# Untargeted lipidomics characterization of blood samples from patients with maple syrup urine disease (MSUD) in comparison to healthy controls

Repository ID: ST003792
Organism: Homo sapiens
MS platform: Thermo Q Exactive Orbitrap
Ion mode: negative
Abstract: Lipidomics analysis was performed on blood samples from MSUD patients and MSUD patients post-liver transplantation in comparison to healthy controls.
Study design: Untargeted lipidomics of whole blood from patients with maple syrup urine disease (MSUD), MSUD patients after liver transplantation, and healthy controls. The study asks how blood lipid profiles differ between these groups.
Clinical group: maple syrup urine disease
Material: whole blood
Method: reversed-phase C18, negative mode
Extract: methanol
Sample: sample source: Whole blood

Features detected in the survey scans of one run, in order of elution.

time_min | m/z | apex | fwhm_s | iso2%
0.99 | 161.9346 | 8.2e3 | 7 | -
0.99 | 255.2464 | 1.0e4 | 4 | -
1.01 | 240.0583 | 3.6e4 | 9 | -
1.01 | 207.1385 | 2.4e4 | 7 | -
1.01 | 309.2074 | 1.8e4 | 10 | -
1.01 | 188.1285 | 9.3e3 | 3 | -
1.01 | 195.1020 | 5.8e3 | 4 | -
1.02 | 204.9400 | 7.2e3 | 8 | -
1.02 | 163.0503 | 6.5e3 | 4 | -
1.03 | 224.0272 | 5.5e4 | 8 | -
1.03 | 205.1229 | 7.8e3 | 3 | -
1.04 | 285.9895 | 7.1e3 | 8 | -
1.05 | 255.2452 | 1.1e4 | 12 | -
1.05 | 431.3167 | 1.0e4 | 5 | -
1.06 | 511.1831 | 2.0e4 | 14 | -
1.06 | 201.0211 | 1.2e4 | 12 | -
1.06 | 164.8946 | 7.0e3 | 9 | -
1.06 | 145.0607 | 6.3e3 | 5 | -
1.06 | 314.2422 | 5.7e3 | 4 | -
1.07 | 255.1242 | 7.7e3 | 5 | -
1.07 | 214.1526 | 7.2e3 | 9 | -
1.07 | 181.0086 | 6.5e3 | 8 | -
1.08 | 570.3417 | 2.0e4 | 5 | -
1.08 | 297.1245 | 1.1e4 | 5 | -
1.08 | 237.1496 | 9.3e3 | 5 | -
1.08 | 225.1357 | 7.1e3 | 3 | -
1.08 | 198.0960 | 7.1e3 | 7 | -
1.08 | 209.1543 | 5.8e3 | 4 | -
1.08 | 152.0343 | 5.6e3 | 5 | -
1.08 | 249.1495 | 1.1e4 | 5 | -
1.08 | 453.3224 | 1.1e4 | 4 | -
1.08 | 194.0816 | 7.5e3 | 5 | -
1.08 | 137.0232 | 7.2e3 | 3 | -
1.10 | 313.2387 | 2.5e4 | 22 | -
1.10 | 141.0546 | 7.4e3 | 11 | -
1.10 | 259.0225 | 7.0e3 | 5 | -
1.11 | 391.2858 | 3.8e4 | 4 | -
1.11 | 156.0768 | 6.8e3 | 3 | -
1.11 | 208.9498 | 1.1e4 | 50 | -
1.11 | 295.1375 | 1.1e4 | 9 | -
1.11 | 325.1849 | 5.9e3 | 5 | -
1.11 | 270.1543 | 5.3e3 | 3 | -
1.12 | 267.1968 | 1.5e4 | 8 | -
1.12 | 299.1501 | 6.9e3 | 4 | -
1.13 | 369.0218 | 7.9e3 | 5 | -
1.13 | 144.0484 | 7.6e3 | 6 | -
1.13 | 174.1127 | 7.2e3 | 4 | -
1.14 | 198.0769 | 5.8e3 | 6 | -
1.15 | 392.9770 | 1.3e4 | 4 | -
1.15 | 443.2805 | 8.1e3 | 2 | -
1.15 | 152.0343 | 7.4e3 | 5 | -
1.15 | 125.0344 | 7.2e3 | 4 | -
1.15 | 187.0610 | 6.5e3 | 4 | -
1.15 | 476.9791 | 1.1e4 | 5 | -
1.15 | 267.1717 | 8.1e3 | 9 | -
1.15 | 273.0982 | 7.7e3 | 15 | -
1.15 | 218.0933 | 7.3e3 | 5 | -
1.16 | 221.1544 | 9.8e3 | 11 | -
1.16 | 219.0507 | 7.7e3 | 6 | -
1.16 | 260.9633 | 5.9e3 | 12 | -
1.16 | 165.0547 | 5.6e3 | 3 | -
1.17 | 239.2016 | 7.5e3 | 10 | -
1.18 | 188.1285 | 6.7e3 | 5 | -
1.18 | 445.1866 | 6.1e3 | 4 | -
1.18 | 255.1603 | 5.8e3 | 6 | -
1.18 | 159.0765 | 5.6e3 | 4 | -
1.19 | 532.2683 | 1.7e4 | 16 | -
1.19 | 463.2707 | 1.6e4 | 5 | -
1.19 | 447.1343 | 1.1e4 | 17 | -
1.19 | 312.2266 | 5.9e3 | 3 | -
1.19 | 449.2549 | 1.8e5 | 3 | -
1.19 | 262.0958 | 2.0e4 | 6 | -
1.19 | 337.2387 | 1.8e4 | 12 | -
1.19 | 195.1020 | 7.5e3 | 19 | -
1.20 | 329.1610 | 7.7e3 | 5 | -
1.20 | 281.2125 | 6.6e3 | 7 | -
1.20 | 371.2439 | 5.7e3 | 2 | -
1.21 | 418.9739 | 2.1e4 | 5 | -
1.21 | 462.9639 | 2.1e4 | 4 | -
1.21 | 221.1213 | 1.1e4 | 48 | -
1.21 | 196.0973 | 5.5e3 | 5 | -
1.22 | 235.9786 | 3.1e4 | 100 | -
1.22 | 453.3225 | 1.5e4 | 5 | -
1.22 | 469.0292 | 1.0e4 | 13 | -
1.22 | 525.1985 | 9.2e3 | 9 | -
1.22 | 139.0752 | 9.2e3 | 31 | -
1.22 | 429.1916 | 7.2e3 | 3 | -
1.22 | 361.2386 | 6.8e3 | 8 | -
1.22 | 177.0396 | 5.7e3 | 8 | -
1.22 | 267.1141 | 1.3e5 | 7 | -
1.22 | 297.1247 | 2.2e4 | 5 | -
1.22 | 296.2314 | 1.9e4 | 6 | -
1.22 | 291.1969 | 1.0e4 | 10 | -
1.22 | 198.1575 | 8.0e3 | 6 | -
1.22 | 200.0924 | 6.9e3 | 4 | -
1.22 | 202.0717 | 5.4e3 | 4 | -
1.23 | 612.1478 | 7.4e3 | 6 | -
1.23 | 221.9578 | 5.3e3 | 5 | -
1.24 | 143.9903 | 1.5e4 | 48 | -
1.24 | 205.1229 | 7.0e3 | 9 | -
1.24 | 187.0609 | 6.7e3 | 2 | -
1.24 | 224.1039 | 5.8e3 | 5 | -
1.24 | 284.0303 | 5.8e3 | 6 | -
1.24 | 398.9821 | 5.5e3 | 4 | -
1.25 | 277.1445 | 8.3e3 | 6 | -
1.25 | 346.1775 | 7.5e3 | 4 | -
1.25 | 297.2800 | 6.1e3 | 9 | -
1.25 | 181.0086 | 5.8e3 | 3 | -
1.25 | 197.1540 | 4.5e4 | 9 | -
1.25 | 272.2314 | 1.2e4 | 28 | -
1.25 | 186.1573 | 7.7e3 | 20 | -
1.25 | 239.1651 | 7.3e3 | 6 | -
1.25 | 137.0232 | 6.7e3 | 5 | -
1.25 | 209.1543 | 6.7e3 | 5 | -
1.25 | 197.0814 | 6.5e3 | 7 | -
1.26 | 594.3421 | 3.2e4 | 7 | -
1.27 | 351.2143 | 1.1e4 | 5 | -
1.27 | 258.1792 | 8.3e3 | 34 | -
1.27 | 583.2567 | 6.3e4 | 4 | -
1.27 | 239.9127 | 6.6e3 | 2 | -
1.27 | 593.1224 | 6.4e3 | 7 | -
1.27 | 147.0441 | 5.3e3 | 2 | -
1.28 | 325.1197 | 1.7e4 | 5 | -
1.29 | 350.2105 | 5.3e4 | 5 | -
1.29 | 283.1375 | 1.8e4 | 4 | -
1.29 | 498.2839 | 8.2e3 | 3 | -
1.29 | 293.1762 | 6.8e3 | 7 | -
1.29 | 401.3024 | 3.6e4 | 4 | -
1.29 | 492.2736 | 2.6e4 | 7 | -
1.29 | 313.1562 | 1.4e4 | 5 | -
1.29 | 211.1700 | 8.8e3 | 7 | -
1.29 | 248.5817 | 6.2e3 | 4 | -
1.29 | 262.1563 | 6.0e3 | 3 | -
1.30 | 255.2468 | 1.1e4 | 7 | -
1.30 | 445.1866 | 6.5e3 | 3 | -
1.30 | 188.1285 | 6.5e3 | 3 | -
1.30 | 429.2854 | 6.1e3 | 4 | -
1.31 | 487.3277 | 1.0e4 | 3 | -
1.31 | 201.1491 | 6.9e3 | 18 | -
1.31 | 319.2643 | 6.9e3 | 3 | -
1.32 | 343.0373 | 1.1e4 | 46 | -
1.32 | 431.3164 | 1.0e4 | 4 | -
1.32 | 490.2165 | 8.3e3 | 10 | -
1.32 | 262.9552 | 6.2e3 | 7 | -
1.32 | 165.0548 | 6.0e3 | 6 | -
1.32 | 161.0711 | 5.9e3 | 8 | -
1.32 | 190.9852 | 5.0e3 | 4 | -
1.33 | 243.1964 | 1.5e4 | 8 | -
1.33 | 376.9877 | 7.2e3 | 10 | -
1.33 | 283.2806 | 6.3e3 | 17 | -
1.33 | 339.3269 | 6.3e3 | 9 | -
1.33 | 143.0814 | 5.8e3 | 6 | -
1.33 | 181.0086 | 5.8e3 | 3 | -
1.33 | 234.1579 | 5.6e3 | 3 | -
1.33 | 325.2385 | 5.0e3 | 5 | -
1.33 | 238.9686 | 2.8e4 | 110 | -
1.33 | 341.1514 | 1.5e4 | 4 | -
1.33 | 560.2992 | 9.2e3 | 12 | -
1.33 | 174.0011 | 7.7e3 | 18 | -
1.34 | 365.0318 | 1.3e4 | 30 | -
1.34 | 195.9051 | 1.1e4 | 66 | -
1.34 | 233.1032 | 6.2e3 | 4 | -
1.34 | 445.2807 | 6.0e3 | 6 | -
1.34 | 200.0923 | 5.9e3 | 3 | -
1.34 | 204.9400 | 5.7e3 | 4 | -
1.34 | 196.0973 | 5.5e3 | 5 | -
1.35 | 592.3255 | 9.0e3 | 7 | -
1.36 | 516.2733 | 3.0e4 | 4 | -
1.36 | 608.2397 | 1.1e4 | 3 | -
1.36 | 168.0769 | 6.1e3 | 4 | -
1.36 | 339.2542 | 3.2e4 | 5 | -
1.36 | 282.9576 | 8.0e3 | 4 | -
1.36 | 229.1807 | 6.9e3 | 4 | -
1.36 | 208.0974 | 5.0e3 | 3 | -
1.37 | 255.2218 | 1.1e4 | 22 | -
1.37 | 371.2441 | 7.7e3 | 10 | -
1.37 | 167.1432 | 5.3e3 | 4 | -
1.37 | 283.2480 | 5.2e3 | 5 | -
1.38 | 489.2135 | 2.3e4 | 10 | -
1.38 | 490.2574 | 1.1e4 | 8 | -
1.38 | 246.9812 | 9.8e3 | 33 | -
1.38 | 429.1917 | 8.9e3 | 11 | -
1.38 | 498.9304 | 8.0e3 | 2 | -
1.38 | 399.9800 | 7.6e3 | 6 | -
1.38 | 398.9821 | 7.4e3 | 5 | -
1.38 | 277.1445 | 7.2e3 | 13 | -
1.38 | 159.8929 | 7.2e3 | 8 | -
1.39 | 498.2842 | 4.7e4 | 3 | -
1.39 | 309.1533 | 2.4e4 | 13 | -
1.39 | 392.9766 | 1.2e4 | 2 | -
1.39 | 341.1091 | 9.0e3 | 32 | -
1.39 | 395.2439 | 6.8e3 | 3 | -
1.39 | 329.1608 | 6.7e3 | 7 | -
1.39 | 191.0819 | 6.4e3 | 3 | -
1.39 | 179.0704 | 5.2e3 | 6 | -
1.39 | 534.9845 | 3.9e4 | 3 | -
1.39 | 506.9895 | 2.1e4 | 3 | -
1.39 | 476.2271 | 9.1e3 | 2 | -
1.39 | 238.0930 | 6.2e3 | 4 | -
1.39 | 317.1607 | 6.2e3 | 7 | -
